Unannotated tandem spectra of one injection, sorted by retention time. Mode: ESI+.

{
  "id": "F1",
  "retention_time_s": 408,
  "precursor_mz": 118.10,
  "mass": [55.9339, 56.9416, 58.0649, 59.0724, 71.9276, 72.9364, 89.9384, 91.0551],
  "int": [30, 4, 100, 37, 36, 72, 18, 10]
}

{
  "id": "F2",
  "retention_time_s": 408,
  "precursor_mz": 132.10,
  "mass": [55.9336, 62.9289, 62.9344, 62.9843, 71.9299, 72.9278, 72.9374, 73.9358, 89.9398, 90.9019, 90.9359, 90.9452, 113.9612],
  "int": [14, 7, 5, 3, 19, 8, 30, 16, 44, 100, 7, 6, 7]
}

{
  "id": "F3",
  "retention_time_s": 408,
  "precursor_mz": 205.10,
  "mass": [77.0405, 91.0529, 115.0559, 117.0605, 130.0620, 132.0758, 132.0877, 145.0753, 188.0650, 205.1006],
  "int": [38, 10, 35, 23, 25, 43, 12, 13, 44, 100]
}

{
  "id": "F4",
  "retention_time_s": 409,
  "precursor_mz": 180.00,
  "mass": [120.9544],
  "int": [100]
}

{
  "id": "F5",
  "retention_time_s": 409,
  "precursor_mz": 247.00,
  "mass": [84.0469, 117.0620, 118.0671, 130.0628, 132.0814, 144.0861, 159.0963, 170.0659, 176.0168, 188.0648, 188.0747, 201.1037, 201.1120, 229.1016],
  "int": [13, 31, 31, 49, 49, 39, 100, 28, 9, 60, 29, 83, 30, 44]
}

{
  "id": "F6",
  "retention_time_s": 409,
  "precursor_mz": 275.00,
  "mass": [77.0424, 98.9724, 105.0421, 112.9896, 116.9590, 126.9462, 140.9771, 140.9867, 144.9734, 144.9841, 152.9780, 158.9760, 158.9966, 161.0074, 186.9990, 187.0221, 188.9664, 233.9754, 233.9905, 243.0140, 245.0338, 273.0261],
  "int": [17, 20, 7, 35, 21, 22, 31, 23, 24, 32, 33, 8, 100, 25, 18, 63, 100, 30, 30, 21, 21, 92]
}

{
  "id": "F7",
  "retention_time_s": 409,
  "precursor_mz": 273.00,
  "mass": [72.9355, 84.9751, 102.9494, 112.9688, 114.9466, 116.9643, 117.0597, 129.0009, 130.9780, 141.0009, 142.9790, 143.0110, 155.0679, 156.0538, 158.9706, 159.0079, 164.8736, 183.0084, 186.9675, 188.9895, 211.0432, 215.0292, 222.8919, 227.0649, 241.0025, 243.0305, 255.0308],
  "int": [11, 6, 9, 7, 6, 23, 6, 6, 4, 21, 8, 4, 9, 11, 38, 27, 20, 14, 100, 7, 42, 8, 10, 10, 5, 8, 87]
}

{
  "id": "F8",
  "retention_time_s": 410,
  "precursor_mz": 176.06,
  "mass": [100.9686],
  "int": [100]
}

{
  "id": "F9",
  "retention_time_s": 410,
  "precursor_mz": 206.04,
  "mass": [116.0531, 118.0666, 188.0776],
  "int": [17, 53, 100]
}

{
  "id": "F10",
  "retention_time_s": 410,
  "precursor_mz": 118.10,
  "mass": [55.0577, 55.9350, 58.0651, 59.0719, 59.9286, 71.9281, 72.9374, 89.9389],
  "int": [3, 30, 100, 45, 3, 25, 67, 22]
}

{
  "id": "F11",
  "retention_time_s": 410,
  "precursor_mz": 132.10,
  "mass": [55.9389, 62.9286, 71.9284, 72.9339, 73.9364, 86.0948, 90.9021, 113.9590],
  "int": [9, 34, 15, 100, 38, 7, 95, 28]
}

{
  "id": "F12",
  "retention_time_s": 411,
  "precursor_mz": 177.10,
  "mass": [55.9359, 72.9369, 72.9429, 89.9390, 93.0654, 94.8997, 117.0322, 149.0186],
  "int": [33, 33, 10, 21, 16, 27, 18, 100]
}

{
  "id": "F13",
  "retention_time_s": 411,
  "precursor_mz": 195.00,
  "mass": [55.0535, 77.0343, 108.0547, 121.0612, 121.0742, 133.0840, 136.0527, 149.0905, 163.0688, 163.0810, 177.0925],
  "int": [11, 27, 47, 100, 67, 52, 53, 37, 19, 48, 81]
}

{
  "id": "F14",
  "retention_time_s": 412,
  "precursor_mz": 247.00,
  "mass": [146.0537, 159.0936, 188.0641, 189.0545, 201.1043, 229.0830, 247.0032],
  "int": [28, 44, 81, 32, 100, 80, 55]
}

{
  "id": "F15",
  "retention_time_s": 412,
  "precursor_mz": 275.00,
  "mass": [85.0254, 128.0511, 135.0401, 144.9741, 153.0565, 158.9915, 185.0583, 188.9769, 257.0690, 273.0389],
  "int": [21, 26, 59, 55, 28, 100, 62, 31, 55, 56]
}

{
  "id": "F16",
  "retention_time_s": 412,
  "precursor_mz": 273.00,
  "mass": [72.9391, 81.0708, 84.0812, 140.9958, 142.9738, 144.0451, 153.0469, 158.9721, 159.0107, 186.9676, 192.0670, 195.0096, 201.1292, 211.0472, 219.1398, 255.0291],
  "int": [13, 14, 5, 25, 25, 6, 19, 59, 82, 68, 29, 7, 15, 80, 31, 100]
}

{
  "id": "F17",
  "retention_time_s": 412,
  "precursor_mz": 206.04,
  "mass": [73.0276, 118.0715, 130.0612, 144.0850, 160.0895],
  "int": [51, 43, 45, 95, 100]
}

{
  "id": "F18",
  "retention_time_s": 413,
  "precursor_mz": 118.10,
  "mass": [55.9339, 56.9418, 58.0650, 59.0732, 71.9298, 72.9369, 76.9303, 89.9393, 100.9466],
  "int": [18, 6, 100, 26, 22, 42, 5, 12, 4]
}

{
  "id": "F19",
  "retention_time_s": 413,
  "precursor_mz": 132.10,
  "mass": [55.9328, 62.9273, 62.9832, 71.9320, 72.9358, 73.9378, 86.0959, 89.9418, 90.9030, 90.9438, 103.9592, 113.9546, 130.0677],
  "int": [17, 34, 8, 17, 62, 21, 7, 15, 100, 15, 5, 17, 3]
}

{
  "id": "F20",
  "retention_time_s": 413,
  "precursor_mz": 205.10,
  "mass": [57.9328, 77.0362, 115.0563, 118.0668, 120.0831, 130.9288, 132.0825, 144.0884, 171.9488, 188.0719],
  "int": [6, 21, 17, 52, 26, 27, 100, 38, 10, 43]
}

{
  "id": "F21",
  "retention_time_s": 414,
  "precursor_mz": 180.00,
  "mass": [138.9643],
  "int": [100]
}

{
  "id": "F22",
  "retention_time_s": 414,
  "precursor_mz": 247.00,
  "mass": [159.0939, 188.0719, 201.0902],
  "int": [22, 64, 100]
}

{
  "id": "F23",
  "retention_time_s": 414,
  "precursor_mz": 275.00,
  "mass": [91.0563, 121.0604, 123.0479, 135.0421, 229.0593],
  "int": [57, 66, 100, 35, 45]
}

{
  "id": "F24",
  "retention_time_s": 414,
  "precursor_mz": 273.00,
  "mass": [211.0488, 227.1342, 231.8428, 241.8240, 255.0238, 255.0486, 255.1287, 255.1591],
  "int": [100, 24, 24, 25, 17, 42, 8, 17]
}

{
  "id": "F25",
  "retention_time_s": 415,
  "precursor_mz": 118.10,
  "mass": [55.9350, 56.9407, 58.0652, 59.0727, 65.0374, 71.9293, 72.9371, 76.9317, 89.0398, 89.9388, 90.0466, 91.0553, 91.0671],
  "int": [22, 6, 100, 33, 9, 27, 80, 7, 5, 20, 9, 25, 3]
}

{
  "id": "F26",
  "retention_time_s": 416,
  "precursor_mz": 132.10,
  "mass": [55.9344, 62.9289, 71.9279, 72.9380, 73.9373, 86.0921, 89.9374, 90.9023, 90.9399, 103.9549],
  "int": [17, 30, 21, 66, 40, 4, 31, 100, 7, 9]
}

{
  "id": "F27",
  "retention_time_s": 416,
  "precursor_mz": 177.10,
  "mass": [55.9334, 63.0225, 65.0368, 71.9309, 72.9379, 85.9385, 91.0476, 94.8969, 121.0283, 130.9797, 131.0920, 135.9272, 149.0238],
  "int": [30, 16, 39, 17, 48, 5, 15, 52, 22, 12, 35, 44, 100]
}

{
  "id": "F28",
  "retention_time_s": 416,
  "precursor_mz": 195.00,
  "mass": [72.9406, 80.0498, 91.0557, 121.0748, 135.0909, 136.0997, 149.1066, 150.1137, 152.0724, 153.0872, 163.0719, 177.0878],
  "int": [17, 37, 7, 30, 36, 64, 96, 50, 25, 51, 52, 100]
}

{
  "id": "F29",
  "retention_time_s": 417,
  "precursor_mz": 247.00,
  "mass": [91.0544, 159.0936, 229.0965, 229.1436, 229.1553],
  "int": [21, 83, 67, 100, 100]
}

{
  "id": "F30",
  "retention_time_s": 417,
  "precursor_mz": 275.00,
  "mass": [113.9447, 121.0635, 149.0630, 257.1403],
  "int": [64, 33, 100, 48]
}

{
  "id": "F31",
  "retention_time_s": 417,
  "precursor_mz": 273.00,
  "mass": [84.0788, 105.0653, 111.9951, 130.0814, 144.0440, 164.8664, 168.0260, 185.9110, 193.0417, 205.0761, 205.0862, 211.0487, 255.0343],
  "int": [4, 5, 5, 22, 23, 44, 25, 7, 41, 7, 14, 100, 31]
}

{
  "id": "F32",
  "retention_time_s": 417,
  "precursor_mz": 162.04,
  "mass": [70.0642, 73.0292, 82.0127, 116.0721, 134.0660],
  "int": [17, 100, 5, 35, 6]
}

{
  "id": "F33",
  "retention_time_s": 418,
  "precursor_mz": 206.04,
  "mass": [73.0275],
  "int": [100]
}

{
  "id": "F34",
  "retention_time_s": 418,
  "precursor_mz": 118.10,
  "mass": [55.9330, 58.0641, 59.0728, 65.0383, 71.9283, 72.9361, 76.9298, 89.9398, 91.0532],
  "int": [20, 100, 27, 5, 32, 67, 8, 18, 15]
}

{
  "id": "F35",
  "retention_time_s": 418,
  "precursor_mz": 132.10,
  "mass": [55.9345, 56.9325, 62.9264, 62.9347, 71.9277, 72.9334, 73.9363, 73.9436, 89.9379, 90.9009, 90.9387, 113.9495],
  "int": [18, 5, 7, 5, 18, 58, 22, 5, 12, 100, 18, 3]
}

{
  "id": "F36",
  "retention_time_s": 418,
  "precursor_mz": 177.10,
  "mass": [55.9314, 55.9349, 65.0353, 72.9362, 77.0361, 89.9390, 91.0516, 94.8984, 96.9611, 117.0773, 117.9299, 121.0246, 126.9759, 135.9301, 149.0242],
  "int": [9, 13, 19, 30, 5, 11, 33, 28, 23, 13, 51, 13, 7, 87, 100]
}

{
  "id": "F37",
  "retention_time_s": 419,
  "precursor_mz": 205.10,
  "mass": [79.0525, 89.0609, 91.0548, 115.0502, 118.0675, 123.1151, 130.0636, 141.1367, 146.0622, 161.0903, 188.0710, 205.0983],
  "int": [12, 12, 88, 56, 100, 15, 60, 62, 32, 17, 54, 38]
}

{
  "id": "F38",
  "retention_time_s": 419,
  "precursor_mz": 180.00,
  "mass": [120.9539],
  "int": [100]
}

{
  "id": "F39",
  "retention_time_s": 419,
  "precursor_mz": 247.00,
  "mass": [99.0523, 115.0524, 124.0881, 130.0681, 158.0377, 201.0972, 229.0464, 229.1318],
  "int": [8, 25, 53, 100, 10, 45, 12, 12]
}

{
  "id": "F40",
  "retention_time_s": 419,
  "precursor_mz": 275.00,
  "mass": [67.0528, 122.9727, 189.9766, 257.0951, 257.1121],
  "int": [13, 9, 11, 25, 100]
}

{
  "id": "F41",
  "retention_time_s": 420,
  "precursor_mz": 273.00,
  "mass": [67.0557, 95.0483, 109.1016, 116.0471, 128.0415, 137.0002, 144.0459, 163.0106, 168.8632, 193.0327, 193.0444, 195.0037, 209.0204, 211.0372, 211.0523, 232.0448, 255.0356],
  "int": [5, 12, 25, 13, 27, 28, 14, 23, 16, 8, 33, 25, 17, 100, 30, 9, 100]
}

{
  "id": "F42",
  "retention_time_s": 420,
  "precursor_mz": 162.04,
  "mass": [55.9337, 70.0628, 73.0287, 116.0715, 146.0947],
  "int": [6, 23, 100, 52, 7]
}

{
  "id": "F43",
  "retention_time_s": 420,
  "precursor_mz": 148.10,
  "mass": [130.0298],
  "int": [100]
}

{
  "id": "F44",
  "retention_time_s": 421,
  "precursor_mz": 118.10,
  "mass": [55.9337, 58.0645, 59.0722, 71.9289, 72.9365, 76.9267, 89.9400, 89.9516],
  "int": [15, 100, 14, 23, 63, 4, 18, 3]
}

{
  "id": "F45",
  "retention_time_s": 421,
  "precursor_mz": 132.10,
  "mass": [55.9349, 58.0699, 62.9294, 71.9349, 72.9347, 73.9364, 89.9397, 90.9028, 90.9393, 103.9495, 113.9543],
  "int": [13, 8, 4, 6, 40, 13, 12, 100, 22, 10, 8]
}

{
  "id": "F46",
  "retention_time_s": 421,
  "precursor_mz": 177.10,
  "mass": [55.9357, 56.9414, 65.0380, 71.9305, 72.9360, 91.0500, 91.0590, 96.9584, 100.9296, 131.0443, 135.0806, 135.9203, 149.0264, 158.9645],
  "int": [27, 10, 11, 22, 55, 6, 8, 9, 4, 10, 20, 31, 100, 11]
}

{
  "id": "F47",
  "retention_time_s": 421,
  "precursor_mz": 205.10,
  "mass": [55.9337, 77.0362, 85.0314, 93.0730, 117.0584, 118.0663, 130.0677, 132.0764, 160.1028, 175.1027, 188.0699, 205.0983],
  "int": [7, 8, 26, 18, 62, 77, 32, 11, 71, 49, 96, 100]
}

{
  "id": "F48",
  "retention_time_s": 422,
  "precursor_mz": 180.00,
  "mass": [138.9618],
  "int": [100]
}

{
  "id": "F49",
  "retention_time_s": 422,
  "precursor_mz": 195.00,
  "mass": [77.0368, 89.0557, 93.0648, 105.0667, 108.0501, 121.0573, 136.0475, 163.0792, 177.1292],
  "int": [38, 20, 41, 22, 45, 94, 100, 82, 29]
}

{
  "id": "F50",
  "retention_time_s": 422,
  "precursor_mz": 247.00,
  "mass": [128.0544, 130.0653, 159.0855, 172.0764],
  "int": [4, 100, 6, 17]
}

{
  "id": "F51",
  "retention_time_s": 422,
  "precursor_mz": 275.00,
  "mass": [127.9532, 171.1048, 201.0772, 213.0632, 215.9669, 257.0283, 257.0571, 257.1206],
  "int": [19, 59, 32, 50, 33, 55, 55, 100]
}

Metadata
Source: Mus musculus
Mass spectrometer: ABI Sciex 5600 TripleTOF
Preparation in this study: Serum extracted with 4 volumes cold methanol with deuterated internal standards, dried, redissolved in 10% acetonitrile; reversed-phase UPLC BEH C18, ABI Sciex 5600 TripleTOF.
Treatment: none (chow diet)
Material: serum
Genotype: Ahr knockout (Ahr-/-)
Title: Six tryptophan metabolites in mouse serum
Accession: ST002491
